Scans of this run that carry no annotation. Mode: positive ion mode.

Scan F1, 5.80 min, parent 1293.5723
<pre>
* 155.0702:1.00
* 259.1076:0.30
* 219.0763:0.28
* 217.1070:0.28
* 149.0709:0.27
* 173.0808:0.25
* 193.0971:0.21
* 111.0443:0.20
* 365.1702:0.13
* 433.2058:0.09
</pre>

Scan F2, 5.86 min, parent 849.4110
<pre>
* 155.0702:1.00
* 173.0808:0.42
* 217.1070:0.29
* 111.0443:0.26
* 129.0547:0.09
* 389.1803:0.09
* 156.0737:0.09
* 83.0497:0.09
* 433.2069:0.07
* 89.0602:0.07
</pre>

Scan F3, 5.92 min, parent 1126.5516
<pre>
* 155.0702:1.00
* 173.0808:0.21
* 217.1069:0.20
* 111.0443:0.15
* 156.0736:0.09
* 83.0497:0.07
* 433.2067:0.05
* 127.0754:0.04
* 129.0547:0.04
* 389.1804:0.04
</pre>

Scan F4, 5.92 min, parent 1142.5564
<pre>
* 155.0703:1.00
* 173.0809:0.24
* 217.1069:0.22
* 111.0444:0.16
* 156.0736:0.08
* 83.0497:0.07
* 433.2068:0.06
* 127.0756:0.05
* 129.0547:0.05
* 389.1803:0.04
</pre>

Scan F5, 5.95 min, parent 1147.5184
<pre>
* 1147.5143:1.00
* 155.0703:0.68
* 156.0758:0.17
* 173.0832:0.17
* 217.1104:0.16
* 111.0456:0.15
* 219.0797:0.14
* 83.0502:0.05
* 103.0763:0.05
* 129.0554:0.04
</pre>

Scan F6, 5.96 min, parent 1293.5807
<pre>
* 155.0702:1.00
* 259.1076:0.31
* 219.0764:0.29
* 217.1070:0.29
* 149.0710:0.26
* 173.0809:0.24
* 193.0972:0.22
* 111.0443:0.21
* 365.1704:0.15
* 231.1127:0.08
</pre>

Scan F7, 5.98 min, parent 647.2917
<pre>
* 155.0702:1.00
* 217.1069:0.28
* 173.0808:0.25
* 111.0443:0.17
* 103.0757:0.14
* 156.0735:0.11
* 83.0497:0.07
* 129.0547:0.05
* 127.0755:0.05
* 389.1805:0.04
</pre>

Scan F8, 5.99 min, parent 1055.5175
<pre>
* 155.0702:1.00
* 217.1070:0.30
* 173.0808:0.28
* 129.0911:0.25
* 111.0443:0.15
* 433.2067:0.13
* 156.0736:0.11
* 83.0497:0.07
* 389.1801:0.07
* 649.3074:0.06
</pre>

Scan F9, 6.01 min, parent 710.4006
<pre>
* 103.0757:1.00
* 147.1014:0.25
* 155.0702:0.25
* 195.0502:0.15
* 147.0471:0.12
* 237.0788:0.09
* 89.0602:0.09
* 217.1070:0.08
* 225.0426:0.08
* 173.0807:0.07
</pre>

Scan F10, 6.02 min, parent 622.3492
<pre>
* 103.0757:1.00
* 195.0502:0.28
* 155.0702:0.27
* 147.1015:0.26
* 173.0808:0.10
* 217.1068:0.10
* 225.0427:0.09
* 89.0602:0.09
* 183.0502:0.08
* 221.0657:0.08
</pre>

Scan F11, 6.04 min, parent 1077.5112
<pre>
* 1077.5074:1.00
* 155.0701:0.38
* 173.0809:0.13
* 111.0445:0.10
* 103.0766:0.09
* 217.1103:0.09
* 259.1110:0.06
* 433.2169:0.06
* 149.0725:0.05
* 219.0779:0.05
</pre>

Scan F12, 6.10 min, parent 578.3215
<pre>
* 103.0757:1.00
* 147.1015:0.24
* 237.0790:0.16
* 195.0503:0.09
* 155.0702:0.07
* 255.0895:0.07
* 89.0602:0.06
* 147.0471:0.06
* 281.1053:0.06
* 104.0790:0.05
</pre>

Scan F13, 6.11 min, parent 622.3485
<pre>
* 103.0757:1.00
* 147.1015:0.28
* 155.0701:0.26
* 237.0790:0.14
* 147.0472:0.13
* 89.0602:0.12
* 173.0809:0.12
* 217.1068:0.11
* 285.0093:0.09
* 253.1643:0.07
</pre>

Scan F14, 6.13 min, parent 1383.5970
<pre>
* 1383.5898:1.00
* 155.0701:0.27
* 156.0747:0.11
* 219.0785:0.08
* 111.0447:0.07
* 217.1080:0.07
* 173.0808:0.06
* 220.0801:0.03
* 174.0853:0.03
* 218.1114:0.03
</pre>

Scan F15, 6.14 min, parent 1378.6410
<pre>
* 155.0702:1.00
* 219.0762:0.34
* 217.1069:0.27
* 173.0808:0.25
* 111.0443:0.18
* 433.2064:0.10
* 156.0735:0.07
* 83.0497:0.07
* 261.1330:0.06
* 325.1391:0.05
</pre>

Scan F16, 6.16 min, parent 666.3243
<pre>
* 155.0702:1.00
* 217.1069:0.32
* 649.3058:0.29
* 173.0808:0.27
* 111.0443:0.17
* 103.0757:0.16
* 650.3091:0.11
* 156.0735:0.09
* 397.2116:0.09
* 297.1905:0.07
</pre>

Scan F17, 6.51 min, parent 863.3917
<pre>
* 155.0702:1.00
* 217.1069:0.25
* 173.0808:0.25
* 111.0443:0.16
* 156.0736:0.10
* 433.2063:0.07
* 103.0757:0.07
* 83.0497:0.06
* 389.1799:0.06
* 129.0547:0.06
</pre>

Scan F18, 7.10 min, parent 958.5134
<pre>
* 297.0457:1.00
* 103.0757:0.98
* 298.0463:0.27
* 285.0090:0.27
* 283.0302:0.22
* 147.1015:0.20
* 155.0701:0.20
* 89.0602:0.10
* 286.0102:0.07
* 299.0430:0.07
</pre>

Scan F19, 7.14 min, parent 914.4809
<pre>
* 297.0458:1.00
* 103.0757:0.93
* 298.0464:0.25
* 155.0702:0.24
* 285.0093:0.22
* 283.0301:0.19
* 147.1015:0.17
* 89.0602:0.08
* 299.0434:0.07
* 173.0807:0.07
</pre>

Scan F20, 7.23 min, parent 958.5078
<pre>
* 297.0458:1.00
* 103.0757:0.90
* 298.0465:0.27
* 285.0092:0.24
* 283.0303:0.23
* 147.1015:0.19
* 155.0702:0.17
* 89.0602:0.09
* 299.0432:0.09
* 286.0100:0.07
</pre>

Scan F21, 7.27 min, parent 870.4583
<pre>
* 297.0458:1.00
* 103.0758:0.82
* 298.0465:0.28
* 283.0304:0.24
* 285.0095:0.23
* 147.1016:0.19
* 155.0702:0.18
* 89.0602:0.12
* 299.0428:0.08
* 268.9782:0.06
</pre>

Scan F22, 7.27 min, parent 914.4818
<pre>
* 297.0458:1.00
* 103.0758:0.87
* 298.0466:0.27
* 283.0303:0.21
* 285.0089:0.21
* 147.1016:0.17
* 155.0701:0.15
* 89.0602:0.10
* 299.0436:0.08
* 286.0110:0.06
</pre>

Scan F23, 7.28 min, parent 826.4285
<pre>
* 103.0758:1.00
* 297.0458:0.94
* 298.0464:0.25
* 155.0702:0.20
* 283.0300:0.18
* 147.1015:0.18
* 285.0096:0.17
* 89.0602:0.13
* 299.0422:0.08
* 217.1071:0.08
</pre>

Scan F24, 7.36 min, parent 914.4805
<pre>
* 103.0758:1.00
* 297.0459:0.90
* 298.0464:0.25
* 147.1016:0.19
* 285.0095:0.19
* 283.0300:0.19
* 155.0703:0.17
* 89.0602:0.12
* 147.0473:0.07
* 299.0430:0.06
</pre>

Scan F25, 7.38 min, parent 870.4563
<pre>
* 297.0458:1.00
* 103.0758:0.99
* 155.0702:0.61
* 298.0465:0.27
* 147.1016:0.20
* 283.0302:0.20
* 285.0092:0.17
* 173.0809:0.16
* 111.0443:0.15
* 217.1069:0.15
</pre>

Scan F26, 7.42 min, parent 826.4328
<pre>
* 103.0757:1.00
* 297.0458:0.95
* 298.0463:0.27
* 147.1015:0.20
* 283.0300:0.16
* 155.0702:0.15
* 285.0096:0.14
* 89.0602:0.10
* 299.0434:0.09
* 133.0858:0.07
</pre>

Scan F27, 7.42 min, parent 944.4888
<pre>
* 299.0615:1.00
* 155.0702:0.36
* 103.0757:0.35
* 300.0620:0.28
* 89.0602:0.12
* 147.1015:0.10
* 173.0809:0.09
* 217.1068:0.08
* 111.0443:0.08
* 301.0592:0.08
</pre>

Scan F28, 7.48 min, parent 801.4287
<pre>
* 801.4271:1.00
* 103.0757:0.30
* 147.1015:0.06
* 155.0701:0.05
* 133.0859:0.03
* 281.2473:0.03
* 147.0471:0.02
* 173.0807:0.02
* 95.0163:0.02
* 104.0790:0.02
</pre>

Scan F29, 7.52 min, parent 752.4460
<pre>
* 103.0757:1.00
* 239.0947:0.32
* 147.1015:0.28
* 89.0602:0.12
* 147.0471:0.10
* 752.4459:0.08
* 133.0859:0.07
* 240.0956:0.07
* 221.0841:0.06
* 207.0866:0.05
</pre>

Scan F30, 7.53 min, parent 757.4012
<pre>
* 757.4008:1.00
* 103.0757:0.28
* 155.0703:0.11
* 147.1014:0.06
* 89.0602:0.05
* 147.0469:0.03
* 217.1070:0.03
* 133.0859:0.03
* 173.0808:0.03
* 95.0163:0.02
</pre>

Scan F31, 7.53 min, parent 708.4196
<pre>
* 103.0757:1.00
* 239.0948:0.27
* 147.1015:0.26
* 89.0602:0.11
* 147.0471:0.10
* 240.0957:0.07
* 708.4209:0.06
* 133.0860:0.06
* 104.0790:0.06
* 221.0839:0.05
</pre>

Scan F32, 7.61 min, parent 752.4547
<pre>
* 103.0757:1.00
* 299.0614:0.37
* 300.0619:0.31
* 147.1015:0.26
* 239.0947:0.22
* 301.0591:0.21
* 89.0602:0.17
* 133.0859:0.10
* 147.0471:0.08
* 240.0953:0.06
</pre>

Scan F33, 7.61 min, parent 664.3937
<pre>
* 103.0757:1.00
* 147.1015:0.25
* 239.0948:0.24
* 147.0472:0.13
* 89.0602:0.08
* 664.3937:0.07
* 207.0867:0.06
* 240.0956:0.06
* 251.1128:0.06
* 221.0841:0.05
</pre>

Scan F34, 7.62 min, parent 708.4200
<pre>
* 103.0758:1.00
* 239.0948:0.27
* 147.1015:0.25
* 147.0472:0.11
* 89.0602:0.10
* 708.4210:0.07
* 240.0956:0.06
* 133.0860:0.06
* 221.0840:0.06
* 207.0867:0.05
</pre>

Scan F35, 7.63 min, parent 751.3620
<pre>
* 299.0614:1.00
* 103.0757:0.66
* 300.0620:0.27
* 89.0602:0.17
* 147.1015:0.17
* 239.0947:0.15
* 133.0859:0.10
* 301.0594:0.09
* 283.0291:0.07
* 281.0504:0.06
</pre>

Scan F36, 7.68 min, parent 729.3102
<pre>
* 729.3146:1.00
* 103.0757:0.27
* 303.0569:0.06
* 147.1014:0.06
* 89.0602:0.05
* 302.0591:0.05
* 301.0590:0.04
* 155.0702:0.03
* 133.0859:0.03
* 95.0164:0.02
</pre>

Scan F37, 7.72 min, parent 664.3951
<pre>
* 103.0758:1.00
* 299.0615:0.30
* 300.0621:0.25
* 239.0948:0.25
* 147.1016:0.25
* 301.0594:0.17
* 89.0602:0.13
* 147.0472:0.10
* 155.0703:0.09
* 133.0860:0.07
</pre>

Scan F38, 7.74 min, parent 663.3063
<pre>
* 299.0614:1.00
* 103.0757:0.62
* 300.0620:0.30
* 239.0947:0.19
* 147.1015:0.16
* 89.0602:0.13
* 301.0591:0.11
* 133.0859:0.08
* 281.0503:0.06
* 283.0293:0.06
</pre>

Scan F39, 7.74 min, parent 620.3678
<pre>
* 103.0757:1.00
* 147.1015:0.27
* 239.0948:0.22
* 147.0472:0.11
* 207.0867:0.09
* 251.1126:0.09
* 620.3672:0.07
* 89.0602:0.07
* 181.0710:0.06
* 104.0791:0.06
</pre>

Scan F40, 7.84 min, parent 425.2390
<pre>
* 103.0758:1.00
* 181.0710:0.27
* 147.1016:0.14
* 207.0867:0.14
* 167.0552:0.07
* 163.0625:0.06
* 104.0791:0.05
* 169.0349:0.04
* 89.0602:0.04
* 87.0453:0.03
</pre>

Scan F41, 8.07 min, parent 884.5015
<pre>
* 103.0758:1.00
* 147.1015:0.26
* 207.0865:0.08
* 307.2628:0.07
* 225.0430:0.06
* 181.0713:0.06
* 251.1127:0.05
* 104.0791:0.05
* 89.0602:0.05
* 155.0701:0.04
</pre>

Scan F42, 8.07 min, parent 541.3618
<pre>
* 541.3611:1.00
* 103.0757:0.17
* 283.2625:0.06
* 89.0603:0.06
* 133.0862:0.04
* 147.1015:0.03
* 149.0712:0.03
* 193.1000:0.02
* 309.2793:0.02
* 155.0709:0.02
</pre>

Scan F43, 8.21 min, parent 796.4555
<pre>
* 103.0757:1.00
* 147.1015:0.26
* 200.2371:0.15
* 307.2627:0.10
* 89.0602:0.09
* 207.0867:0.06
* 409.3188:0.05
* 133.0860:0.05
* 225.0427:0.05
* 155.0701:0.04
</pre>

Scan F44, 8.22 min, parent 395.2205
<pre>
* 331.1776:1.00
* 189.0057:0.87
* 349.1882:0.79
* 174.9922:0.74
* 173.0107:0.55
* 177.0079:0.50
* 116.9733:0.38
* 333.1731:0.30
* 158.9950:0.30
* 367.1987:0.28
</pre>

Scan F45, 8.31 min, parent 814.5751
<pre>
* 103.0757:1.00
* 457.3420:0.40
* 89.0602:0.36
* 147.1015:0.29
* 133.0860:0.29
* 385.2427:0.16
* 458.3454:0.14
* 177.1121:0.08
* 193.0971:0.06
* 104.0791:0.06
</pre>

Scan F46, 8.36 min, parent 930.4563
<pre>
* 355.0695:1.00
* 103.0757:0.80
* 285.0093:0.54
* 91.0578:0.49
* 356.0701:0.35
* 147.1015:0.20
* 89.0602:0.19
* 373.0801:0.14
* 286.0096:0.13
* 357.0677:0.12
</pre>

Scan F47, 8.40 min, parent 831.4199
<pre>
* 831.4195:1.00
* 103.0757:0.75
* 147.1014:0.17
* 89.0602:0.08
* 147.0471:0.07
* 104.0789:0.05
* 95.0164:0.04
* 133.0858:0.04
* 225.0425:0.03
* 91.0578:0.03
</pre>

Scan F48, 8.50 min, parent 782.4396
<pre>
* 103.0757:1.00
* 225.0427:0.29
* 147.1015:0.23
* 147.0472:0.11
* 89.0602:0.09
* 91.0579:0.06
* 237.0791:0.06
* 226.0430:0.05
* 104.0791:0.05
* 133.0860:0.05
</pre>

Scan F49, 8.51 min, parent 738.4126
<pre>
* 103.0757:1.00
* 225.0428:0.27
* 147.1015:0.23
* 147.0472:0.13
* 237.0789:0.09
* 89.0602:0.07
* 226.0432:0.05
* 191.0733:0.05
* 104.0790:0.05
* 738.4123:0.05
</pre>

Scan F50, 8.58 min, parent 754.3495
<pre>
* 355.0696:1.00
* 285.0094:0.51
* 103.0757:0.50
* 91.0578:0.48
* 356.0701:0.35
* 373.0801:0.14
* 309.2784:0.14
* 147.1015:0.14
* 357.0677:0.13
* 286.0096:0.13
</pre>

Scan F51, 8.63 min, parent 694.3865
<pre>
* 103.0757:1.00
* 147.1015:0.25
* 225.0427:0.24
* 237.0789:0.11
* 147.0471:0.10
* 89.0602:0.06
* 91.0578:0.06
* 104.0790:0.06
* 255.0897:0.05
* 694.3855:0.05
</pre>

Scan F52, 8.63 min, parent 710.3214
<pre>
* 355.0697:1.00
* 103.0757:0.51
* 285.0094:0.51
* 91.0579:0.48
* 356.0701:0.37
* 309.2784:0.36
* 373.0803:0.15
* 147.1015:0.13
* 357.0680:0.13
* 286.0097:0.12
</pre>

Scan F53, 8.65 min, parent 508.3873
<pre>
* 508.3875:1.00
* 103.0758:0.24
* 435.2980:0.16
* 436.3035:0.06
* 147.1016:0.04
* 89.0611:0.04
* 133.0879:0.03
* 95.0173:0.03
* 91.0588:0.02
* 147.0491:0.02
</pre>

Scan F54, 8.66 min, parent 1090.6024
<pre>
* 103.0758:1.00
* 147.1016:0.25
* 299.0618:0.10
* 147.0474:0.06
* 207.0869:0.06
* 237.0831:0.06
* 181.0711:0.06
* 104.0791:0.05
* 225.0429:0.04
* 251.1131:0.04
</pre>

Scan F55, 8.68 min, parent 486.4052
<pre>
* 486.4052:1.00
* 75.1003:0.27
* 103.0757:0.17
* 100.0760:0.16
* 89.0602:0.05
* 95.0174:0.04
* 147.0489:0.04
* 225.0463:0.03
* 147.1032:0.03
* 413.3232:0.03
</pre>

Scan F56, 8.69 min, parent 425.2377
<pre>
* 103.0757:1.00
* 181.0712:0.23
* 147.1014:0.14
* 207.0872:0.12
* 167.0578:0.07
* 89.0611:0.06
* 104.0803:0.06
* 163.0628:0.06
* 149.0464:0.04
* 87.0453:0.04
</pre>

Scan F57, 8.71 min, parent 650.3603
<pre>
* 103.0757:1.00
* 147.1015:0.25
* 309.2784:0.22
* 225.0428:0.20
* 237.0789:0.11
* 91.0579:0.10
* 89.0602:0.09
* 310.2819:0.07
* 207.0866:0.06
* 281.2473:0.06
</pre>

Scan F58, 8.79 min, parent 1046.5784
<pre>
* 103.0758:1.00
* 147.1016:0.22
* 299.0616:0.12
* 89.0603:0.05
* 237.0790:0.05
* 147.0473:0.05
* 181.0712:0.04
* 104.0790:0.04
* 207.0869:0.04
* 95.0164:0.04
</pre>

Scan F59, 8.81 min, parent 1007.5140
<pre>
* 103.0758:1.00
* 1007.5069:0.69
* 147.1015:0.21
* 89.0602:0.10
* 95.0165:0.08
* 133.0859:0.06
* 147.0470:0.05
* 104.0802:0.05
* 155.0718:0.05
* 225.0458:0.04
</pre>

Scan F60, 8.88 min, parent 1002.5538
<pre>
* 103.0758:1.00
* 147.1016:0.22
* 299.0616:0.13
* 89.0602:0.07
* 147.0473:0.05
* 104.0791:0.05
* 225.0427:0.04
* 133.0861:0.04
* 237.0789:0.04
* 167.0556:0.04
</pre>

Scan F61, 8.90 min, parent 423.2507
<pre>
* 359.2089:1.00
* 189.0057:0.91
* 174.9903:0.74
* 377.2197:0.68
* 173.0107:0.51
* 177.0080:0.43
* 341.1988:0.31
* 203.0211:0.30
* 361.2045:0.30
* 158.9951:0.28
</pre>

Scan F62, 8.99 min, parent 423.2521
<pre>
* 359.2090:1.00
* 189.0056:0.97
* 174.9901:0.85
* 377.2196:0.74
* 173.0108:0.58
* 177.0079:0.51
* 116.9734:0.36
* 158.9951:0.34
* 203.0212:0.33
* 341.1982:0.33
</pre>

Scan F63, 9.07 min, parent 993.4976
<pre>
* 103.0758:1.00
* 993.4917:0.48
* 147.1016:0.21
* 89.0603:0.11
* 147.0473:0.07
* 133.0862:0.06
* 95.0164:0.06
* 104.0791:0.05
* 87.0455:0.04
* 225.0461:0.04
</pre>

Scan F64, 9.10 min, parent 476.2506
<pre>
* 433.2067:1.00
* 155.0703:0.88
* 200.2371:0.37
* 173.0808:0.27
* 217.1071:0.22
* 434.2109:0.22
* 90.9779:0.16
* 111.0454:0.14
* 283.2673:0.13
* 103.0766:0.11
</pre>

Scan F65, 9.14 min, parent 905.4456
<pre>
* 905.4406:1.00
* 103.0758:0.81
* 147.1015:0.17
* 89.0602:0.11
* 95.0165:0.06
* 133.0861:0.06
* 147.0471:0.06
* 104.0791:0.05
* 270.3154:0.05
* 87.0446:0.04
</pre>

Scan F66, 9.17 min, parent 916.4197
<pre>
* 359.0282:1.00
* 103.0758:0.92
* 429.0887:0.44
* 91.0579:0.41
* 360.0287:0.31
* 167.0554:0.23
* 147.1015:0.22
* 430.0896:0.20
* 89.0602:0.14
* 361.0271:0.10
</pre>

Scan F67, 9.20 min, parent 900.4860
<pre>
* 103.0758:1.00
* 147.1015:0.24
* 299.0615:0.16
* 167.0554:0.14
* 89.0602:0.11
* 147.0471:0.09
* 133.0860:0.06
* 104.0790:0.05
* 95.0164:0.05
* 225.0426:0.05
</pre>

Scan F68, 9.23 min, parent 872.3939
<pre>
* 359.0282:1.00
* 103.0757:0.98
* 429.0886:0.50
* 91.0579:0.38
* 360.0286:0.31
* 430.0891:0.24
* 147.1015:0.23
* 167.0554:0.22
* 89.0602:0.15
* 361.0265:0.12
</pre>

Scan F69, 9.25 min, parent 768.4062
<pre>
* 103.0757:1.00
* 147.1015:0.27
* 299.0615:0.14
* 167.0554:0.13
* 147.0472:0.09
* 237.0790:0.06
* 104.0790:0.05
* 225.0428:0.05
* 311.0974:0.05
* 89.0602:0.05
</pre>

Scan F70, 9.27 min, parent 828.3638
<pre>
* 359.0282:1.00
* 103.0757:0.93
* 429.0886:0.52
* 91.0579:0.41
* 360.0287:0.35
* 430.0893:0.24
* 167.0554:0.24
* 147.1015:0.21
* 89.0602:0.15
* 361.0266:0.10
</pre>

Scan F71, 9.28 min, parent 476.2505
<pre>
* 433.2070:1.00
* 155.0703:0.94
* 200.2373:0.45
* 434.2090:0.26
* 173.0809:0.22
* 217.1070:0.20
* 389.1872:0.12
* 156.0760:0.12
* 111.0454:0.11
* 201.2419:0.08
</pre>

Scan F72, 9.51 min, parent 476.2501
<pre>
* 433.2067:1.00
* 155.0701:0.98
* 200.2370:0.86
* 173.0833:0.28
* 434.2097:0.24
* 217.1073:0.20
* 201.2407:0.18
* 111.0455:0.13
* 389.1867:0.12
* 156.0748:0.06
</pre>

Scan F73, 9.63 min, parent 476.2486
<pre>
* 155.0702:1.00
* 433.2065:0.98
* 200.2372:0.91
* 434.2084:0.23
* 173.0814:0.21
* 201.2436:0.18
* 217.1073:0.17
* 111.0454:0.13
* 389.1864:0.13
* 156.0760:0.09
</pre>

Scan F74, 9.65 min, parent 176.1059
<pre>
* 135.0791:1.00
* 176.1059:0.63
* 134.0713:0.59
* 82.0531:0.36
* 95.0608:0.26
* 136.0864:0.18
* 94.0530:0.17
* 135.0669:0.16
* 93.0452:0.10
* 108.0686:0.10
</pre>

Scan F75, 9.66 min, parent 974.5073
<pre>
* 103.0757:1.00
* 147.1015:0.24
* 239.0948:0.17
* 89.0602:0.10
* 299.0616:0.10
* 147.0471:0.10
* 167.0554:0.08
* 91.0579:0.06
* 133.0859:0.05
* 104.0791:0.05
</pre>

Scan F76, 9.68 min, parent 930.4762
<pre>
* 103.0757:1.00
* 147.1015:0.23
* 239.0948:0.16
* 299.0616:0.10
* 147.0472:0.09
* 89.0602:0.08
* 167.0553:0.07
* 91.0578:0.06
* 95.0164:0.05
* 104.0791:0.05
</pre>

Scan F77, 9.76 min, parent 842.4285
<pre>
* 103.0757:1.00
* 147.1015:0.24
* 239.0947:0.11
* 147.0471:0.10
* 299.0613:0.09
* 89.0602:0.08
* 167.0554:0.06
* 237.0792:0.06
* 104.0790:0.06
* 91.0578:0.05
</pre>

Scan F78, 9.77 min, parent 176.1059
<pre>
* 135.0792:1.00
* 176.1059:0.70
* 134.0713:0.58
* 82.0531:0.40
* 95.0609:0.30
* 136.0865:0.21
* 135.0669:0.19
* 94.0530:0.17
* 122.0715:0.11
* 161.0820:0.11
</pre>

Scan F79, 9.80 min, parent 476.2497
<pre>
* 200.2372:1.00
* 155.0703:0.80
* 433.2062:0.77
* 173.0807:0.26
* 201.2408:0.23
* 434.2109:0.19
* 98.9845:0.15
* 217.1101:0.11
* 389.1870:0.10
* 111.0453:0.09
</pre>

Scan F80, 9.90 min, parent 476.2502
<pre>
* 200.2372:1.00
* 155.0702:0.76
* 433.2067:0.67
* 201.2408:0.24
* 173.0808:0.14
* 434.2104:0.14
* 389.1799:0.13
* 217.1101:0.13
* 111.0454:0.08
* 156.0757:0.08
</pre>

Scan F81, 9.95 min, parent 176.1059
<pre>
* 135.0792:1.00
* 176.1058:0.69
* 134.0714:0.54
* 82.0531:0.38
* 95.0609:0.26
* 136.0861:0.16
* 94.0530:0.15
* 161.0821:0.11
* 93.0452:0.10
* 108.0685:0.09
</pre>

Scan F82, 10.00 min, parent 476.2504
<pre>
* 200.2372:1.00
* 155.0703:0.50
* 433.2069:0.36
* 201.2406:0.22
* 434.2113:0.10
* 173.0833:0.09
* 389.1864:0.08
* 217.1099:0.07
* 156.0752:0.05
* 111.0448:0.03
</pre>

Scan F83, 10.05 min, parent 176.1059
<pre>
* 135.0792:1.00
* 134.0714:0.61
* 176.1059:0.56
* 82.0531:0.34
* 95.0609:0.23
* 94.0531:0.20
* 136.0860:0.14
* 108.0686:0.10
* 93.0452:0.10
* 161.0821:0.10
</pre>

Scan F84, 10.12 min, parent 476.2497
<pre>
* 200.2372:1.00
* 155.0703:0.51
* 433.2073:0.48
* 201.2407:0.22
* 434.2110:0.12
* 217.1102:0.11
* 173.0809:0.11
* 389.1893:0.07
* 111.0456:0.07
* 156.0750:0.03
</pre>

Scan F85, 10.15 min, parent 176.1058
<pre>
* 135.0792:1.00
* 134.0714:0.59
* 176.1057:0.59
* 82.0531:0.31
* 95.0609:0.24
* 136.0863:0.19
* 94.0531:0.16
* 135.0669:0.13
* 93.0452:0.10
* 108.0686:0.10
</pre>

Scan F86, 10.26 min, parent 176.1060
<pre>
* 135.0792:1.00
* 176.1058:0.70
* 134.0714:0.59
* 82.0531:0.40
* 95.0608:0.30
* 94.0531:0.18
* 136.0861:0.17
* 135.0669:0.14
* 161.0820:0.11
* 108.0685:0.11
</pre>

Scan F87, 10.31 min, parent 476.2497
<pre>
* 200.2372:1.00
* 155.0702:0.64
* 433.2067:0.48
* 201.2436:0.21
* 434.2092:0.14
* 217.1068:0.14
* 173.0813:0.12
* 389.1877:0.09
* 111.0457:0.09
* 156.0751:0.04
</pre>

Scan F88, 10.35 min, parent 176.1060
<pre>
* 135.0791:1.00
* 176.1058:0.64
* 134.0713:0.50
* 82.0531:0.32
* 95.0608:0.23
* 136.0863:0.15
* 94.0530:0.14
* 93.0452:0.09
* 161.0821:0.09
* 108.0685:0.08
</pre>

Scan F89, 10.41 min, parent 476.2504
<pre>
* 200.2372:1.00
* 155.0702:0.60
* 433.2062:0.59
* 201.2406:0.21
* 434.2108:0.19
* 173.0811:0.14
* 217.1107:0.12
* 111.0457:0.09
* 389.1888:0.08
* 156.0763:0.06
</pre>

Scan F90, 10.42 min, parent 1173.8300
<pre>
* 1173.8197:1.00
* 103.0758:0.89
* 147.1018:0.18
* 269.2475:0.13
* 255.2368:0.10
* 89.0611:0.09
* 133.0878:0.09
* 104.0801:0.07
* 147.0488:0.07
* 95.0172:0.06
</pre>

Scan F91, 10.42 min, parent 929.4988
<pre>
* 103.0758:1.00
* 147.1016:0.21
* 89.0603:0.10
* 147.0472:0.07
* 299.0624:0.06
* 133.0878:0.06
* 95.0173:0.06
* 225.0431:0.05
* 104.0802:0.05
* 91.0580:0.05
</pre>

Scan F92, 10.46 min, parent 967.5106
<pre>
* 103.0758:1.00
* 147.1016:0.19
* 255.2317:0.11
* 227.2005:0.10
* 89.0602:0.09
* 281.2476:0.08
* 309.2790:0.08
* 147.0470:0.08
* 225.0463:0.06
* 95.0163:0.06
</pre>

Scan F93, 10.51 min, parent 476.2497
<pre>
* 200.2372:1.00
* 155.0702:0.69
* 433.2068:0.53
* 201.2406:0.25
* 173.0811:0.16
* 217.1069:0.16
* 434.2104:0.12
* 389.1880:0.09
* 111.0456:0.07
* 156.0747:0.05
</pre>

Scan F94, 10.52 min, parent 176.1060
<pre>
* 135.0792:1.00
* 176.1059:0.60
* 134.0714:0.57
* 82.0531:0.36
* 95.0609:0.24
* 136.0863:0.16
* 94.0531:0.16
* 93.0453:0.09
* 161.0821:0.09
* 108.0685:0.09
</pre>

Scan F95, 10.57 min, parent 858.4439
<pre>
* 103.0758:1.00
* 147.1016:0.18
* 89.0604:0.12
* 104.0791:0.06
* 133.0877:0.06
* 225.0467:0.06
* 147.0491:0.06
* 91.0589:0.06
* 95.0173:0.05
* 87.0454:0.05
</pre>

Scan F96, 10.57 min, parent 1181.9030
<pre>
* 309.2786:1.00
* 310.2820:0.32
* 103.0757:0.15
* 311.2903:0.08
* 95.0860:0.05
* 81.0705:0.05
* 269.2473:0.04
* 89.0603:0.04
* 83.0870:0.03
* 97.1028:0.03
</pre>

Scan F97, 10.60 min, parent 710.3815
<pre>
* 103.0758:1.00
* 147.1036:0.22
* 89.0603:0.13
* 147.0492:0.10
* 225.0465:0.10
* 95.0175:0.09
* 133.0862:0.09
* 91.0588:0.08
* 309.2838:0.08
* 104.0803:0.07
</pre>

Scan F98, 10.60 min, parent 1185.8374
<pre>
* 103.0758:1.00
* 147.1026:0.15
* 89.0606:0.12
* 309.2816:0.04
* 87.0449:0.03
* 133.0869:0.03
* 147.0478:0.03
* 225.0446:0.03
* 82.8994:0.02
* 248.7758:0.02
</pre>

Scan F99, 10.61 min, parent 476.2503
<pre>
* 200.2372:1.00
* 155.0702:0.71
* 433.2067:0.55
* 173.0807:0.19
* 201.2438:0.18
* 434.2097:0.17
* 217.1070:0.13
* 111.0455:0.11
* 389.1874:0.08
* 156.0757:0.07
</pre>

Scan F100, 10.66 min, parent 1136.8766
<pre>
* 309.2786:1.00
* 310.2823:0.21
* 103.0758:0.17
* 81.0713:0.04
* 95.0871:0.04
* 147.1035:0.04
* 83.0861:0.03
* 109.1015:0.03
* 89.0603:0.02
* 133.0861:0.02
</pre>

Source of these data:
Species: Homo sapiens
MS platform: Q Exactive
Study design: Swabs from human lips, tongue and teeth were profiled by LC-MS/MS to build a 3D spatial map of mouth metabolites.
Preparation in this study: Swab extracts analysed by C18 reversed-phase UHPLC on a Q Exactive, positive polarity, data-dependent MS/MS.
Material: mouth swab
Method: C18 RP-UHPLC, Q Exactive, positive mode
Project: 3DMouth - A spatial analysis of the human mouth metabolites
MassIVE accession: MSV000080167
